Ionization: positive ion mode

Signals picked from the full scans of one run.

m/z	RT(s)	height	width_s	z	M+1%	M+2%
560.531	1035	3.5e1	4	-	-	-
698.218	1035	3.4e1	4	-	-	-
565.541	1035	3.1e1	3	-	-	-
537.517	1035	3.0e1	6	-	-	-
680.715	1035	2.8e1	10	-	-	-
642.601	1035	2.7e1	4	-	-	-
934.539	1035	2.3e1	4	-	-	-
102.090	1035	2.3e1	6	-	-	-
129.990	1035	1.9e1	6	-	-	-
492.453	1035	1.8e1	5	-	-	-
595.607	1036	3.8e1	9	-	-	-
652.679	1036	3.6e1	4	-	-	-
801.570	1036	3.4e1	6	1	68	-
521.485	1036	2.6e1	12	-	-	-
541.548	1036	2.6e1	6	-	-	-
628.580	1036	5.1e1	2	-	-	-
538.538	1036	5.0e1	7	-	-	-
399.319	1036	4.3e1	8	-	-	-
699.228	1036	3.1e1	3	-	-	-
508.492	1036	2.3e1	5	-	-	-
714.581	1036	1.9e1	5	-	-	-
701.599	1036	1.8e1	5	-	-	-
421.335	1037	3.5e1	4	-	-	-
579.569	1037	3.5e1	10	-	-	-
605.579	1037	3.4e1	8	-	-	-
698.658	1037	2.6e1	3	-	-	-
158.968	1037	1.7e1	5	-	-	-
413.283	1037	3.3e1	3	-	-	-
525.523	1037	2.5e1	3	-	-	-
557.470	1037	2.2e1	8	-	-	-
524.523	1038	4.3e1	19	-	-	-
609.623	1038	3.5e1	6	-	-	-
313.242	1038	3.1e1	4	-	-	-
670.626	1038	2.5e1	5	-	-	-
699.236	1038	2.3e1	4	-	-	-
480.455	1038	2.2e1	6	-	-	-
556.589	1038	2.1e1	7	-	-	-
608.609	1038	7.1e1	6	-	-	-
648.642	1038	6.1e1	9	-	-	-
401.292	1038	3.9e1	10	-	-	-
704.698	1038	3.1e1	7	-	-	-
526.438	1038	2.3e1	5	-	-	-
575.426	1038	2.1e1	4	-	-	-
638.653	1039	4.2e1	7	-	-	-
588.555	1039	4.2e1	4	-	-	-
955.630	1039	3.0e1	5	-	-	-
615.558	1039	2.8e1	4	-	-	-
690.698	1039	2.7e1	7	-	-	-
571.488	1039	2.7e1	6	-	-	-
541.564	1039	2.6e1	9	-	-	-
553.561	1039	2.6e1	6	-	-	-
513.420	1039	1.7e1	5	-	-	-
578.573	1039	6.1e1	8	-	-	-
674.655	1039	4.2e1	5	-	-	-
565.555	1039	3.2e1	5	-	-	-
533.484	1039	2.6e1	6	-	-	-
629.578	1039	2.5e1	4	-	-	-
505.450	1039	2.0e1	6	-	-	-
606.604	1040	7.5e1	12	-	-	-
510.503	1040	3.6e1	11	-	-	-
656.607	1040	3.4e1	5	-	-	-
642.583	1040	3.2e1	7	1	62	-
217.112	1040	2.9e1	11	-	-	-
661.660	1040	2.6e1	5	-	-	-
700.670	1040	2.6e1	7	-	-	-
544.486	1040	2.2e1	6	-	-	-
827.430	1040	1.8e1	4	-	-	-
531.383	1040	1.6e1	5	-	-	-
552.561	1040	5.7e1	7	-	-	-
618.593	1040	5.6e1	5	-	-	-
536.519	1040	5.5e1	30	1	54	-
660.643	1040	5.0e1	5	-	-	-
399.311	1040	4.6e1	13	-	-	-
548.521	1040	4.3e1	21	-	-	-
770.602	1040	4.2e1	3	-	-	-
621.620	1040	4.1e1	18	-	-	-
691.520	1040	3.5e1	9	-	-	-
693.492	1040	2.7e1	4	-	-	-
509.479	1040	2.6e1	9	-	-	-
561.520	1040	2.4e1	4	-	-	-
685.221	1040	2.0e1	5	-	-	-
592.583	1041	7.1e1	33	-	-	-
443.344	1041	3.8e1	5	-	-	-
765.550	1041	3.6e1	4	-	-	-
635.637	1041	3.4e1	14	-	-	-
512.526	1041	3.3e1	7	-	-	-
445.321	1041	3.2e1	13	-	-	-
811.512	1041	3.1e1	3	-	-	-
473.345	1041	2.7e1	2	-	-	-
518.468	1041	1.9e1	8	-	-	-
624.645	1041	5.9e1	14	-	-	-
650.660	1041	5.2e1	11	-	-	-
357.271	1041	4.5e1	9	-	-	-
559.495	1041	3.0e1	4	-	-	-
563.553	1041	2.6e1	6	-	-	-
511.506	1041	2.5e1	6	-	-	-
598.629	1041	2.3e1	8	-	-	-
129.994	1041	2.2e1	5	-	-	-
687.687	1041	1.7e1	4	-	-	-
646.625	1042	6.0e1	4	-	-	-
